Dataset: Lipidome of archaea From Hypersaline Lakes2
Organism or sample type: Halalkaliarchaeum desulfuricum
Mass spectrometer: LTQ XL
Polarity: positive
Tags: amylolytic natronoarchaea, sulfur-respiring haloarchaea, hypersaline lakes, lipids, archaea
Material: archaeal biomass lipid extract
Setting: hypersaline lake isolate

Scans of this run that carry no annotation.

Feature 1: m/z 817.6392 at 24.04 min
543.351 ; intensité 100
269.118 ; intensité 39
544.382 ; intensité 25
247.101 ; intensité 7
177.010 ; intensité 4
663.670 ; intensité 4

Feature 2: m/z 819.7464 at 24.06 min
543.474 ; intensité 100
269.101 ; intensité 42
544.443 ; intensité 24
545.386 ; intensité 10
177.073 ; intensité 4
663.666 ; intensité 3
270.175 ; intensité 3

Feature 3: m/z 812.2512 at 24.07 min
809.672 ; intensité 100
810.660 ; intensité 51
655.596 ; intensité 40
791.751 ; intensité 24
247.056 ; intensité 14
358.392 ; intensité 14
794.974 ; intensité 13
735.547 ; intensité 13
374.445 ; intensité 11
795.843 ; intensité 11

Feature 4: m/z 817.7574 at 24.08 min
543.437 ; intensité 100
269.049 ; intensité 42
544.434 ; intensité 20
663.689 ; intensité 5
247.206 ; intensité 4
177.056 ; intensité 4

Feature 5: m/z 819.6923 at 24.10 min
543.357 ; intensité 100
269.088 ; intensité 41
544.328 ; intensité 28
545.376 ; intensité 9
177.080 ; intensité 4
663.772 ; intensité 3
270.174 ; intensité 3

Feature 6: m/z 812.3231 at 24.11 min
247.103 ; intensité 100
809.738 ; intensité 94
810.719 ; intensité 55
537.619 ; intensité 30
655.539 ; intensité 26
520.925 ; intensité 24
795.645 ; intensité 21
793.690 ; intensité 13
792.786 ; intensité 13
538.692 ; intensité 12

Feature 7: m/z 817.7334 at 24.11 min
543.451 ; intensité 100
269.108 ; intensité 41
544.437 ; intensité 22
663.634 ; intensité 4
177.079 ; intensité 4
247.174 ; intensité 3

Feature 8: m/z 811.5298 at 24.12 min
809.736 ; intensité 100
655.615 ; intensité 80
792.920 ; intensité 42
792.030 ; intensité 40
809.043 ; intensité 38
794.333 ; intensité 22
795.688 ; intensité 21
528.671 ; intensité 19
735.839 ; intensité 19
359.353 ; intensité 18

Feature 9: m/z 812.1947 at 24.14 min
247.183 ; intensité 100
809.738 ; intensité 66
794.789 ; intensité 17
520.755 ; intensité 17
655.632 ; intensité 16
791.799 ; intensité 14
793.670 ; intensité 11
735.786 ; intensité 10
374.300 ; intensité 10
537.550 ; intensité 9

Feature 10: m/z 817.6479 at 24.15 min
543.445 ; intensité 100
269.047 ; intensité 40
544.414 ; intensité 18
177.126 ; intensité 4
663.707 ; intensité 4
247.169 ; intensité 2

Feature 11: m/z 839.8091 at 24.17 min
663.614 ; intensité 100
664.718 ; intensité 45
685.710 ; intensité 24
199.080 ; intensité 15
665.826 ; intensité 11
561.412 ; intensité 9
686.692 ; intensité 9
765.572 ; intensité 7
687.789 ; intensité 6
563.499 ; intensité 5

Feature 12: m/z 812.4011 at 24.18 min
247.106 ; intensité 100
810.717 ; intensité 18
521.241 ; intensité 15
809.762 ; intensité 14
795.410 ; intensité 11
655.671 ; intensité 7
793.769 ; intensité 5
791.723 ; intensité 5
794.560 ; intensité 4
520.553 ; intensité 4

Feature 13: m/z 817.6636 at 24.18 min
543.428 ; intensité 100
269.138 ; intensité 40
544.454 ; intensité 21
663.779 ; intensité 4
176.992 ; intensité 4
247.121 ; intensité 2
270.127 ; intensité 2

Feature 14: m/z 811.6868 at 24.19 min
809.633 ; intensité 100
791.724 ; intensité 47
455.342 ; intensité 34
792.797 ; intensité 29
794.811 ; intensité 24
793.753 ; intensité 21
654.920 ; intensité 20
655.658 ; intensité 20
735.712 ; intensité 19
537.520 ; intensité 18

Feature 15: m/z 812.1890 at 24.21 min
809.795 ; intensité 100
247.185 ; intensité 78
655.558 ; intensité 34
793.532 ; intensité 26
531.532 ; intensité 24
735.578 ; intensité 22
791.847 ; intensité 21
537.519 ; intensité 20
374.445 ; intensité 19
510.933 ; intensité 19

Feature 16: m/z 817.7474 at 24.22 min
543.357 ; intensité 100
269.110 ; intensité 42
544.390 ; intensité 25
663.737 ; intensité 5
176.996 ; intensité 4
270.218 ; intensité 2

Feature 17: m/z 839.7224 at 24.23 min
663.663 ; intensité 100
664.666 ; intensité 43
685.667 ; intensité 20
199.006 ; intensité 17
665.809 ; intensité 11
561.453 ; intensité 10
686.720 ; intensité 9
563.430 ; intensité 6
837.569 ; intensité 6
687.822 ; intensité 6

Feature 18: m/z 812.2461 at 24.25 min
247.081 ; intensité 100
809.733 ; intensité 31
537.501 ; intensité 12
520.694 ; intensité 12
456.460 ; intensité 9
531.440 ; intensité 8
455.370 ; intensité 8
752.708 ; intensité 7
551.689 ; intensité 7
655.534 ; intensité 7

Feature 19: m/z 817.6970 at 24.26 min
543.373 ; intensité 100
269.108 ; intensité 42
544.378 ; intensité 21
799.569 ; intensité 4
663.705 ; intensité 4
177.015 ; intensité 3
270.268 ; intensité 2

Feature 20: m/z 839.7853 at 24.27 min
663.704 ; intensité 100
664.684 ; intensité 38
685.584 ; intensité 23
199.080 ; intensité 18
563.431 ; intensité 12
561.436 ; intensité 11
686.679 ; intensité 10
765.722 ; intensité 9
665.724 ; intensité 8
837.643 ; intensité 7

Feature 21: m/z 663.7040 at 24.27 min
661.655 ; intensité 100
387.450 ; intensité 6

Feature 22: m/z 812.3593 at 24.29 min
247.095 ; intensité 100
809.727 ; intensité 22
520.961 ; intensité 18
810.839 ; intensité 13
455.320 ; intensité 6
531.452 ; intensité 6
456.486 ; intensité 6
537.539 ; intensité 5
530.415 ; intensité 5
792.784 ; intensité 4

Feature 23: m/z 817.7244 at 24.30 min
543.442 ; intensité 100
269.078 ; intensité 41
544.459 ; intensité 21
799.677 ; intensité 11
663.672 ; intensité 4
800.677 ; intensité 4
177.060 ; intensité 4
247.212 ; intensité 3

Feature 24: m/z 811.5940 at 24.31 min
809.729 ; intensité 100
531.555 ; intensité 55
455.295 ; intensité 54
456.283 ; intensité 53
655.604 ; intensité 47
752.668 ; intensité 40
530.545 ; intensité 39
791.638 ; intensité 32
247.161 ; intensité 29
792.686 ; intensité 28

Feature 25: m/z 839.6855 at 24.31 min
663.653 ; intensité 100
664.674 ; intensité 46
685.670 ; intensité 28
561.392 ; intensité 21
837.651 ; intensité 18
199.012 ; intensité 16
563.538 ; intensité 13
665.696 ; intensité 11
686.702 ; intensité 11
765.599 ; intensité 9

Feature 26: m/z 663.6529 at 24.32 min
661.688 ; intensité 100

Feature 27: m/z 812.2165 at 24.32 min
247.172 ; intensité 100
809.697 ; intensité 45
810.686 ; intensité 17
520.949 ; intensité 16
531.572 ; intensité 14
530.485 ; intensité 13
456.380 ; intensité 12
541.413 ; intensité 9
655.477 ; intensité 9
537.613 ; intensité 8

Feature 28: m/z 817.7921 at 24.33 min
543.381 ; intensité 100
269.112 ; intensité 43
544.427 ; intensité 23
799.625 ; intensité 23
800.682 ; intensité 10
177.117 ; intensité 5
663.635 ; intensité 4
247.234 ; intensité 3
541.357 ; intensité 3
801.708 ; intensité 2

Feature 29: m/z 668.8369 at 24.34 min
311.313 ; intensité 100
312.308 ; intensité 18
666.699 ; intensité 4
569.671 ; intensité 3

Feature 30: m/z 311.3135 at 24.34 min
309.365 ; intensité 100
247.265 ; intensité 19
97.115 ; intensité 18
111.130 ; intensité 14
174.939 ; intensité 10
189.208 ; intensité 9
158.140 ; intensité 5
161.177 ; intensité 4

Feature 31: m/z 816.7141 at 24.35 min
543.455 ; intensité 100
799.606 ; intensité 40
269.177 ; intensité 36
800.713 ; intensité 18
247.145 ; intensité 5
663.613 ; intensité 4
541.415 ; intensité 4
177.131 ; intensité 4
544.516 ; intensité 3
385.408 ; intensité 2

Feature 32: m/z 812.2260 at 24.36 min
247.087 ; intensité 100
809.734 ; intensité 63
456.419 ; intensité 21
541.472 ; intensité 21
810.704 ; intensité 18
531.491 ; intensité 18
455.401 ; intensité 17
521.291 ; intensité 15
537.582 ; intensité 15
655.627 ; intensité 12

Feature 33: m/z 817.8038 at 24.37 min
543.385 ; intensité 100
799.559 ; intensité 61
269.110 ; intensité 46
800.601 ; intensité 28
544.489 ; intensité 22
801.681 ; intensité 7
177.090 ; intensité 6
663.668 ; intensité 5
385.312 ; intensité 4
541.396 ; intensité 4

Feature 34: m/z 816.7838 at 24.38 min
543.323 ; intensité 100
799.567 ; intensité 95
269.112 ; intensité 39
800.605 ; intensité 37
544.405 ; intensité 6
547.419 ; intensité 6
385.370 ; intensité 6
177.146 ; intensité 5
247.201 ; intensité 5
541.370 ; intensité 5

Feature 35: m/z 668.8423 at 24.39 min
311.341 ; intensité 100
283.349 ; intensité 98
312.309 ; intensité 17
666.680 ; intensité 4
386.407 ; intensité 3
358.316 ; intensité 3
569.643 ; intensité 2

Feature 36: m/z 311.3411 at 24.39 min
147.121 ; intensité 100
177.202 ; intensité 89
101.067 ; intensité 86
129.083 ; intensité 81
246.880 ; intensité 72
93.126 ; intensité 66
152.182 ; intensité 56
165.115 ; intensité 49
154.141 ; intensité 49
172.026 ; intensité 38

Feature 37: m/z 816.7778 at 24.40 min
799.670 ; intensité 100
543.458 ; intensité 63
800.647 ; intensité 39
269.065 ; intensité 24
385.304 ; intensité 6
547.423 ; intensité 5
541.487 ; intensité 5
177.169 ; intensité 4
797.654 ; intensité 4
265.224 ; intensité 4

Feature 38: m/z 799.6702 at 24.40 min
385.339 ; intensité 100
547.447 ; intensité 98
341.276 ; intensité 79
755.488 ; intensité 65
265.315 ; intensité 62
711.519 ; intensité 52
353.305 ; intensité 50
177.171 ; intensité 50
397.249 ; intensité 45
309.307 ; intensité 40

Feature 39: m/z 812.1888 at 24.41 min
809.715 ; intensité 100
247.138 ; intensité 71
541.413 ; intensité 45
531.441 ; intensité 34
456.488 ; intensité 26
455.385 ; intensité 25
537.616 ; intensité 22
793.663 ; intensité 20
269.066 ; intensité 19
792.864 ; intensité 18

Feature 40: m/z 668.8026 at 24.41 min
283.276 ; intensité 100
311.365 ; intensité 100
309.295 ; intensité 17
284.304 ; intensité 15
666.658 ; intensité 4
310.337 ; intensité 3
358.397 ; intensité 2
569.605 ; intensité 2

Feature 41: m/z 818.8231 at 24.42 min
799.602 ; intensité 100
800.684 ; intensité 47
543.417 ; intensité 47
269.190 ; intensité 18
544.456 ; intensité 12
801.659 ; intensité 11
547.353 ; intensité 5
385.403 ; intensité 4
309.276 ; intensité 4
545.502 ; intensité 4

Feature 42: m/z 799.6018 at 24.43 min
547.399 ; intensité 100
385.347 ; intensité 83
341.360 ; intensité 67
711.562 ; intensité 53
755.567 ; intensité 46
177.163 ; intensité 39
265.138 ; intensité 37
221.195 ; intensité 32
309.260 ; intensité 31
441.342 ; intensité 28

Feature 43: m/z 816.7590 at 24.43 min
799.604 ; intensité 100
800.625 ; intensité 37
543.490 ; intensité 26
269.224 ; intensité 10
547.410 ; intensité 5
385.317 ; intensité 5
341.361 ; intensité 4
309.334 ; intensité 3
353.356 ; intensité 3
177.169 ; intensité 3

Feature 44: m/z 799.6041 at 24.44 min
547.508 ; intensité 100
385.281 ; intensité 87
341.272 ; intensité 70
755.604 ; intensité 48
265.260 ; intensité 46
177.118 ; intensité 38
309.243 ; intensité 38
711.572 ; intensité 37
353.211 ; intensité 31
221.201 ; intensité 29

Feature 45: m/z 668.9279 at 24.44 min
283.347 ; intensité 100
311.382 ; intensité 84
309.329 ; intensité 19
284.328 ; intensité 17
666.779 ; intensité 6
569.672 ; intensité 3
386.338 ; intensité 3

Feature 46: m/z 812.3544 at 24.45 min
541.419 ; intensité 100
247.143 ; intensité 48
809.809 ; intensité 42
810.789 ; intensité 40
269.107 ; intensité 34
537.468 ; intensité 29
794.534 ; intensité 26
531.522 ; intensité 25
655.542 ; intensité 24
795.706 ; intensité 23

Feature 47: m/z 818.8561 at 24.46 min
799.580 ; intensité 100
800.581 ; intensité 48
543.448 ; intensité 21
801.633 ; intensité 15
269.189 ; intensité 8
547.398 ; intensité 5
385.340 ; intensité 5
544.422 ; intensité 5
341.404 ; intensité 4
309.323 ; intensité 4

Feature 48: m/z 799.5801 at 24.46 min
385.426 ; intensité 100
341.361 ; intensité 98
547.571 ; intensité 86
711.498 ; intensité 75
309.317 ; intensité 62
353.364 ; intensité 44
755.589 ; intensité 43
265.268 ; intensité 42
177.154 ; intensité 39
397.354 ; intensité 28

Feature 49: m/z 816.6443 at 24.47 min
799.522 ; intensité 100
800.655 ; intensité 39
543.384 ; intensité 11
385.275 ; intensité 7
269.149 ; intensité 5
547.548 ; intensité 5
341.382 ; intensité 4
309.258 ; intensité 4
353.257 ; intensité 4
265.289 ; intensité 3

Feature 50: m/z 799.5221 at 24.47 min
547.428 ; intensité 100
385.286 ; intensité 97
341.358 ; intensité 67
755.515 ; intensité 54
711.588 ; intensité 49
353.303 ; intensité 49
265.302 ; intensité 49
309.266 ; intensité 44
221.272 ; intensité 35
397.233 ; intensité 32

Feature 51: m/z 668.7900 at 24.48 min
283.330 ; intensité 100
309.382 ; intensité 25
312.390 ; intensité 17
666.731 ; intensité 8
569.641 ; intensité 3
386.461 ; intensité 3

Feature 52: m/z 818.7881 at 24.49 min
799.673 ; intensité 100
800.680 ; intensité 46
543.409 ; intensité 13
801.675 ; intensité 13
385.353 ; intensité 6
269.104 ; intensité 5
341.318 ; intensité 5
547.481 ; intensité 4
544.371 ; intensité 4
309.237 ; intensité 4

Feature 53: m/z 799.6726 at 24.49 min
547.464 ; intensité 100
385.299 ; intensité 96
341.375 ; intensité 76
711.529 ; intensité 63
265.302 ; intensité 43
309.352 ; intensité 42
755.619 ; intensité 42
177.219 ; intensité 36
221.234 ; intensité 36
535.628 ; intensité 35

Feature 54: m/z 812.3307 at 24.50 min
541.477 ; intensité 100
269.143 ; intensité 34
810.810 ; intensité 29
809.861 ; intensité 28
537.479 ; intensité 20
793.809 ; intensité 18
794.731 ; intensité 16
795.549 ; intensité 13
655.487 ; intensité 10
247.216 ; intensité 9

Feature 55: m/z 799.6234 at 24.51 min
385.352 ; intensité 100
547.315 ; intensité 87
341.279 ; intensité 66
755.637 ; intensité 56
711.590 ; intensité 51
309.204 ; intensité 48
397.377 ; intensité 42
265.143 ; intensité 37
353.327 ; intensité 34
441.367 ; intensité 29

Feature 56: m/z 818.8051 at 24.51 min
799.620 ; intensité 100
800.623 ; intensité 43
801.586 ; intensité 12
543.403 ; intensité 10
385.262 ; intensité 5
547.433 ; intensité 5
341.339 ; intensité 5
309.302 ; intensité 4
265.320 ; intensité 4
269.092 ; intensité 4

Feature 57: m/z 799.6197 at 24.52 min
547.409 ; intensité 100
385.261 ; intensité 91
341.317 ; intensité 77
265.240 ; intensité 57
711.488 ; intensité 53
755.558 ; intensité 43
309.217 ; intensité 40
397.266 ; intensité 38
177.209 ; intensité 32
353.208 ; intensité 29

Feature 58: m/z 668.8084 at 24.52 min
283.310 ; intensité 100
666.690 ; intensité 8
569.540 ; intensité 4
281.325 ; intensité 3

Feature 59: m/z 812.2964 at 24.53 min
541.429 ; intensité 100
269.151 ; intensité 40
810.686 ; intensité 30
537.488 ; intensité 20
795.728 ; intensité 20
247.153 ; intensité 13
793.638 ; intensité 13
655.590 ; intensité 13
809.774 ; intensité 12
551.859 ; intensité 8

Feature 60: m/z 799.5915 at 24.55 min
547.403 ; intensité 100
385.354 ; intensité 86
341.325 ; intensité 73
755.634 ; intensité 57
265.258 ; intensité 50
221.163 ; intensité 47
177.095 ; intensité 42
711.607 ; intensité 40
353.392 ; intensité 40
309.334 ; intensité 39

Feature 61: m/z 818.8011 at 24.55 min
799.599 ; intensité 100
800.634 ; intensité 46
801.672 ; intensité 12
543.507 ; intensité 7
385.369 ; intensité 6
547.361 ; intensité 5
341.320 ; intensité 4
265.176 ; intensité 3
353.317 ; intensité 3
397.420 ; intensité 3

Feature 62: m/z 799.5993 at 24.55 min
547.475 ; intensité 100
755.580 ; intensité 62
385.308 ; intensité 61
711.560 ; intensité 56
341.420 ; intensité 49
309.358 ; intensité 39
353.265 ; intensité 38
265.332 ; intensité 32
397.324 ; intensité 31
221.162 ; intensité 29

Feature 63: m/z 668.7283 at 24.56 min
311.337 ; intensité 100
284.354 ; intensité 21
312.366 ; intensité 18
666.702 ; intensité 13
569.602 ; intensité 10
281.313 ; intensité 6
668.719 ; intensité 5
570.633 ; intensité 4
358.350 ; intensité 4
568.601 ; intensité 3

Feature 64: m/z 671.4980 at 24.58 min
227.253 ; intensité 100
503.412 ; intensité 95
257.256 ; intensité 60
177.200 ; intensité 59
583.443 ; intensité 58
627.530 ; intensité 55
301.211 ; intensité 51
309.301 ; intensité 50
265.192 ; intensité 43
221.226 ; intensité 35

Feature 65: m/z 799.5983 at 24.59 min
547.482 ; intensité 100
385.315 ; intensité 87
341.296 ; intensité 70
755.555 ; intensité 57
177.093 ; intensité 41
265.175 ; intensité 39
711.502 ; intensité 38
309.315 ; intensité 37
353.384 ; intensité 34
397.331 ; intensité 28

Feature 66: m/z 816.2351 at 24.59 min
799.628 ; intensité 100
800.718 ; intensité 32
797.623 ; intensité 12
547.383 ; intensité 5
385.202 ; intensité 5
341.336 ; intensité 4
309.221 ; intensité 4
543.473 ; intensité 4
353.300 ; intensité 3
265.255 ; intensité 3

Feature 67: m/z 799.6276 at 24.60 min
547.484 ; intensité 100
385.227 ; intensité 96
711.407 ; intensité 75
341.256 ; intensité 66
755.618 ; intensité 65
265.252 ; intensité 51
309.209 ; intensité 47
353.242 ; intensité 47
177.205 ; intensité 38
485.377 ; intensité 32

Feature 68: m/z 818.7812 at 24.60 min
799.666 ; intensité 100
800.601 ; intensité 45
801.620 ; intensité 11
543.364 ; intensité 7
547.460 ; intensité 5
385.306 ; intensité 5
341.350 ; intensité 4
309.311 ; intensité 3
353.375 ; intensité 3
711.532 ; intensité 3

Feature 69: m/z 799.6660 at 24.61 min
547.380 ; intensité 100
385.274 ; intensité 97
341.363 ; intensité 85
309.268 ; intensité 73
711.637 ; intensité 68
755.581 ; intensité 59
265.255 ; intensité 55
353.275 ; intensité 53
397.368 ; intensité 40
177.111 ; intensité 36

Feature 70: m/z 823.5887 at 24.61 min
821.798 ; intensité 100
805.586 ; intensité 68
527.448 ; intensité 52
803.663 ; intensité 17
804.786 ; intensité 13
269.174 ; intensité 11
543.499 ; intensité 9
545.457 ; intensité 7
547.396 ; intensité 7
806.690 ; intensité 6

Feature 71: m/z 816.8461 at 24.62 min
799.808 ; intensité 100
800.709 ; intensité 32
797.630 ; intensité 19
798.899 ; intensité 15
547.439 ; intensité 6
341.373 ; intensité 5
385.213 ; intensité 5
543.480 ; intensité 4
265.263 ; intensité 4
309.295 ; intensité 4

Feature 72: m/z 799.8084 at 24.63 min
547.503 ; intensité 100
265.147 ; intensité 64
385.317 ; intensité 58
341.351 ; intensité 42
711.602 ; intensité 38
353.182 ; intensité 37
309.252 ; intensité 37
755.674 ; intensité 35
221.142 ; intensité 33
177.211 ; intensité 25

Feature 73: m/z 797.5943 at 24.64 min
547.419 ; intensité 100
383.360 ; intensité 69
339.156 ; intensité 66
709.596 ; intensité 56
753.649 ; intensité 54
265.284 ; intensité 48
353.357 ; intensité 41
309.306 ; intensité 41
397.326 ; intensité 39
221.203 ; intensité 37

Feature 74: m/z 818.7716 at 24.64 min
799.673 ; intensité 100
800.611 ; intensité 41
801.613 ; intensité 11
547.423 ; intensité 6
385.311 ; intensité 6
543.299 ; intensité 5
341.268 ; intensité 4
309.230 ; intensité 4
755.581 ; intensité 3
265.236 ; intensité 3

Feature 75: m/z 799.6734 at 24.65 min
547.377 ; intensité 100
385.350 ; intensité 83
341.349 ; intensité 71
309.185 ; intensité 52
755.630 ; intensité 51
353.348 ; intensité 46
265.174 ; intensité 45
711.648 ; intensité 32
397.421 ; intensité 31
177.186 ; intensité 31

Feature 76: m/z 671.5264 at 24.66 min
503.357 ; intensité 100
227.255 ; intensité 95
301.306 ; intensité 72
257.262 ; intensité 64
583.480 ; intensité 51
309.217 ; intensité 49
627.491 ; intensité 47
265.201 ; intensité 44
177.150 ; intensité 44
221.107 ; intensité 41

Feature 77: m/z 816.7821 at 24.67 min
799.629 ; intensité 100
797.659 ; intensité 53
800.561 ; intensité 48
798.830 ; intensité 35
547.374 ; intensité 9
543.540 ; intensité 7
385.384 ; intensité 6
341.416 ; intensité 5
265.227 ; intensité 5
309.270 ; intensité 5

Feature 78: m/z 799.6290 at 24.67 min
547.382 ; intensité 100
385.147 ; intensité 64
309.199 ; intensité 55
711.643 ; intensité 41
265.310 ; intensité 41
755.641 ; intensité 41
341.312 ; intensité 40
177.109 ; intensité 37
353.244 ; intensité 37
397.331 ; intensité 30

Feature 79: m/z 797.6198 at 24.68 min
547.399 ; intensité 100
753.532 ; intensité 63
339.328 ; intensité 57
383.356 ; intensité 48
709.506 ; intensité 43
353.276 ; intensité 40
309.303 ; intensité 39
221.209 ; intensité 34
265.135 ; intensité 25
397.302 ; intensité 22

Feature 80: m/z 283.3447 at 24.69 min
135.062 ; intensité 100
111.045 ; intensité 56
281.335 ; intensité 17
181.199 ; intensité 15
105.016 ; intensité 14
108.081 ; intensité 13
121.141 ; intensité 9

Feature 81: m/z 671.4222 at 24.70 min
227.224 ; intensité 100
503.488 ; intensité 83
257.185 ; intensité 59
583.438 ; intensité 50
177.230 ; intensité 47
301.152 ; intensité 46
309.167 ; intensité 44
627.478 ; intensité 40
265.252 ; intensité 36
353.273 ; intensité 28

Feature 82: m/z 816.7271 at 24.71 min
797.613 ; intensité 100
799.606 ; intensité 89
798.732 ; intensité 56
800.587 ; intensité 35
547.510 ; intensité 9
309.299 ; intensité 7
543.360 ; intensité 6
353.368 ; intensité 6
385.408 ; intensité 5
265.172 ; intensité 5

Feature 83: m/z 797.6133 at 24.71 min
547.390 ; intensité 100
383.201 ; intensité 60
709.609 ; intensité 49
339.359 ; intensité 41
177.168 ; intensité 41
753.541 ; intensité 39
265.103 ; intensité 35
353.399 ; intensité 32
309.244 ; intensité 31
441.346 ; intensité 28

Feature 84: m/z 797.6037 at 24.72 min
547.445 ; intensité 100
339.267 ; intensité 68
753.645 ; intensité 60
309.353 ; intensité 54
353.207 ; intensité 51
709.441 ; intensité 51
383.188 ; intensité 49
221.241 ; intensité 46
177.167 ; intensité 34
265.280 ; intensité 32

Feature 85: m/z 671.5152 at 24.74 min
227.272 ; intensité 100
503.498 ; intensité 69
301.162 ; intensité 44
583.508 ; intensité 36
257.189 ; intensité 35
627.486 ; intensité 30
265.294 ; intensité 29
309.303 ; intensité 22
221.148 ; intensité 22
353.212 ; intensité 18

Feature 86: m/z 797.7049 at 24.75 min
547.362 ; intensité 100
753.562 ; intensité 63
383.337 ; intensité 57
265.264 ; intensité 52
353.314 ; intensité 47
709.635 ; intensité 45
177.193 ; intensité 35
221.235 ; intensité 35
309.192 ; intensité 35
548.398 ; intensité 32

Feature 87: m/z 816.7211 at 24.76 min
797.678 ; intensité 100
798.756 ; intensité 57
799.693 ; intensité 46
800.693 ; intensité 16
547.447 ; intensité 8
383.322 ; intensité 5
265.282 ; intensité 5
309.285 ; intensité 5
339.365 ; intensité 4
353.281 ; intensité 4

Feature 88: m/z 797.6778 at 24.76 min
547.402 ; intensité 100
709.474 ; intensité 77
339.285 ; intensité 72
753.511 ; intensité 58
309.362 ; intensité 46
221.215 ; intensité 44
265.277 ; intensité 43
383.472 ; intensité 43
353.285 ; intensité 39
177.111 ; intensité 29

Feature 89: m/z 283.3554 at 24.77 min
83.103 ; intensité 100
85.157 ; intensité 91
95.414 ; intensité 79
121.280 ; intensité 79
177.301 ; intensité 78
107.483 ; intensité 68
97.240 ; intensité 60
109.190 ; intensité 52
101.273 ; intensité 51
149.383 ; intensité 50

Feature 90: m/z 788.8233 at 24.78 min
771.603 ; intensité 100
772.640 ; intensité 40
357.307 ; intensité 6
751.584 ; intensité 5
313.244 ; intensité 5
547.515 ; intensité 5
309.284 ; intensité 4
727.586 ; intensité 3
265.281 ; intensité 3
752.616 ; intensité 3

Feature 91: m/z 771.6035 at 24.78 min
357.309 ; intensité 100
547.410 ; intensité 86
313.325 ; intensité 78
309.247 ; intensité 54
265.151 ; intensité 51
353.248 ; intensité 48
727.614 ; intensité 46
683.527 ; intensité 44
177.158 ; intensité 41
397.233 ; intensité 38

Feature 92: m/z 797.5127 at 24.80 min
547.454 ; intensité 100
339.329 ; intensité 76
383.305 ; intensité 62
753.559 ; intensité 60
709.611 ; intensité 55
309.187 ; intensité 54
265.264 ; intensité 52
221.168 ; intensité 47
353.409 ; intensité 46
177.201 ; intensité 46

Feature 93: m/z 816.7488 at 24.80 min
797.687 ; intensité 100
798.687 ; intensité 47
799.642 ; intensité 36
800.605 ; intensité 11
547.450 ; intensité 7
309.271 ; intensité 4
353.287 ; intensité 4
265.279 ; intensité 4
339.349 ; intensité 4
221.223 ; intensité 3

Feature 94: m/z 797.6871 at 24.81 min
547.350 ; intensité 100
383.296 ; intensité 60
339.312 ; intensité 59
309.300 ; intensité 47
709.470 ; intensité 47
177.108 ; intensité 42
753.593 ; intensité 39
754.607 ; intensité 39
221.191 ; intensité 38
353.267 ; intensité 38

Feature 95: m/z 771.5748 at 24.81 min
547.399 ; intensité 100
313.277 ; intensité 81
357.422 ; intensité 58
683.697 ; intensité 54
727.618 ; intensité 42
309.264 ; intensité 41
353.285 ; intensité 34
177.199 ; intensité 32
265.205 ; intensité 30
221.246 ; intensité 28

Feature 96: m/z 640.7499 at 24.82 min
283.301 ; intensité 100
284.316 ; intensité 19
311.321 ; intensité 9
638.630 ; intensité 5
312.338 ; intensité 2
358.337 ; intensité 2

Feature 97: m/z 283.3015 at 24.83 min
121.063 ; intensité 100
222.213 ; intensité 52
281.305 ; intensité 50
69.040 ; intensité 35
119.133 ; intensité 22
167.169 ; intensité 19
145.119 ; intensité 19
238.250 ; intensité 13
162.992 ; intensité 12
110.022 ; intensité 11

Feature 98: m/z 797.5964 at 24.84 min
547.516 ; intensité 100
383.319 ; intensité 56
339.270 ; intensité 53
309.256 ; intensité 52
709.668 ; intensité 47
753.536 ; intensité 45
177.208 ; intensité 35
353.329 ; intensité 34
265.166 ; intensité 32
397.295 ; intensité 31

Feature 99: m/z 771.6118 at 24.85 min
357.235 ; intensité 100
547.404 ; intensité 99
313.260 ; intensité 76
727.615 ; intensité 64
309.311 ; intensité 58
221.246 ; intensité 55
353.324 ; intensité 54
683.559 ; intensité 53
265.263 ; intensité 49
177.153 ; intensité 47

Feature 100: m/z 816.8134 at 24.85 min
797.618 ; intensité 100
798.621 ; intensité 47
799.568 ; intensité 27
800.701 ; intensité 11
547.314 ; intensité 6
309.232 ; intensité 4
265.146 ; intensité 4
339.297 ; intensité 4
543.463 ; intensité 4
383.316 ; intensité 4

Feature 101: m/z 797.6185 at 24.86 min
547.363 ; intensité 100
709.637 ; intensité 68
753.694 ; intensité 65
339.386 ; intensité 62
309.297 ; intensité 55
265.269 ; intensité 51
383.229 ; intensité 46
397.331 ; intensité 45
221.167 ; intensité 39
353.258 ; intensité 33

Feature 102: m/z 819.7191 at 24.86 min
800.656 ; intensité 100
543.404 ; intensité 49
801.612 ; intensité 39
799.870 ; intensité 30
269.073 ; intensité 24
544.433 ; intensité 14
802.637 ; intensité 10
527.342 ; intensité 8
817.699 ; intensité 8
434.421 ; intensité 7

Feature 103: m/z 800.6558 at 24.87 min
712.629 ; intensité 100
756.618 ; intensité 94
386.418 ; intensité 82
547.411 ; intensité 80
548.393 ; intensité 65
385.402 ; intensité 61
527.508 ; intensité 53
580.535 ; intensité 51
177.101 ; intensité 49
782.338 ; intensité 45

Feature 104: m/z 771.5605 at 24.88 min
547.377 ; intensité 100
357.301 ; intensité 98
313.371 ; intensité 78
683.600 ; intensité 62
727.593 ; intensité 58
309.256 ; intensité 55
265.236 ; intensité 52
353.259 ; intensité 49
177.210 ; intensité 43
397.344 ; intensité 37

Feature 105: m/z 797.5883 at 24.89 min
547.404 ; intensité 100
339.240 ; intensité 55
383.327 ; intensité 52
309.317 ; intensité 50
709.504 ; intensité 49
753.551 ; intensité 45
265.232 ; intensité 32
177.085 ; intensité 32
353.310 ; intensité 31
397.290 ; intensité 31

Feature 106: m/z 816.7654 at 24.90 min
797.599 ; intensité 100
798.667 ; intensité 47
799.633 ; intensité 27
800.610 ; intensité 8
547.395 ; intensité 7
309.379 ; intensité 4
265.230 ; intensité 4
383.275 ; intensité 4
543.465 ; intensité 3
177.037 ; intensité 3

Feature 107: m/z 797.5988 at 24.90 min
547.407 ; intensité 100
339.349 ; intensité 69
753.538 ; intensité 53
353.321 ; intensité 48
383.282 ; intensité 48
709.624 ; intensité 45
397.283 ; intensité 45
309.319 ; intensité 41
177.113 ; intensité 40
265.214 ; intensité 37

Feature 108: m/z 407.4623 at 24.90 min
360.363 ; intensité 100
361.361 ; intensité 25

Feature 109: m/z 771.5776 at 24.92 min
547.371 ; intensité 100
357.234 ; intensité 74
313.214 ; intensité 70
727.608 ; intensité 56
683.564 ; intensité 53
309.309 ; intensité 51
353.344 ; intensité 41
221.121 ; intensité 40
177.153 ; intensité 34
548.453 ; intensité 22

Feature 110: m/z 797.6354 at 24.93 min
547.387 ; intensité 100
339.274 ; intensité 60
709.513 ; intensité 59
383.362 ; intensité 55
753.555 ; intensité 52
309.357 ; intensité 45
265.195 ; intensité 44
353.293 ; intensité 42
177.192 ; intensité 37
221.104 ; intensité 30

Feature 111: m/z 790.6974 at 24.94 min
771.508 ; intensité 100
772.552 ; intensité 44
406.361 ; intensité 15
773.594 ; intensité 12
547.501 ; intensité 5
357.331 ; intensité 5
309.224 ; intensité 4
313.315 ; intensité 4
265.227 ; intensité 4
353.278 ; intensité 3

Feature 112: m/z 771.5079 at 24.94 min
547.495 ; intensité 100
357.270 ; intensité 80
313.387 ; intensité 71
309.303 ; intensité 58
727.545 ; intensité 55
265.107 ; intensité 53
353.221 ; intensité 50
683.550 ; intensité 44
221.115 ; intensité 39
177.174 ; intensité 30

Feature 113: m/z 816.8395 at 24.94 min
797.646 ; intensité 100
798.613 ; intensité 41
799.601 ; intensité 29
800.653 ; intensité 7
547.400 ; intensité 6
309.255 ; intensité 4
543.512 ; intensité 4
339.378 ; intensité 3
353.291 ; intensité 3
397.300 ; intensité 3

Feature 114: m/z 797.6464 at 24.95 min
547.491 ; intensité 100
753.623 ; intensité 61
339.375 ; intensité 57
221.232 ; intensité 56
709.532 ; intensité 53
383.298 ; intensité 53
177.155 ; intensité 46
309.257 ; intensité 41
353.326 ; intensité 40
548.506 ; intensité 38

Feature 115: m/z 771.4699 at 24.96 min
547.442 ; intensité 100
357.294 ; intensité 74
727.539 ; intensité 56
313.297 ; intensité 53
265.153 ; intensité 52
309.258 ; intensité 48
683.595 ; intensité 46
353.215 ; intensité 33
397.354 ; intensité 30
221.207 ; intensité 27

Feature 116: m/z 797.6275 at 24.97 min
547.407 ; intensité 100
339.353 ; intensité 67
383.307 ; intensité 57
353.283 ; intensité 52
709.668 ; intensité 49
753.491 ; intensité 48
309.383 ; intensité 40
265.192 ; intensité 33
177.163 ; intensité 33
441.384 ; intensité 27

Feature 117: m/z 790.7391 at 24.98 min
771.613 ; intensité 100
772.631 ; intensité 46
773.662 ; intensité 12
547.419 ; intensité 5
357.338 ; intensité 5
313.286 ; intensité 4
309.249 ; intensité 4
265.192 ; intensité 4
353.223 ; intensité 3
683.606 ; intensité 2

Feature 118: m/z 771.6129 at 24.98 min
547.478 ; intensité 100
357.256 ; intensité 72
313.281 ; intensité 71
265.169 ; intensité 56
727.553 ; intensité 53
309.330 ; intensité 51
683.560 ; intensité 46
177.161 ; intensité 39
353.260 ; intensité 35
397.387 ; intensité 34
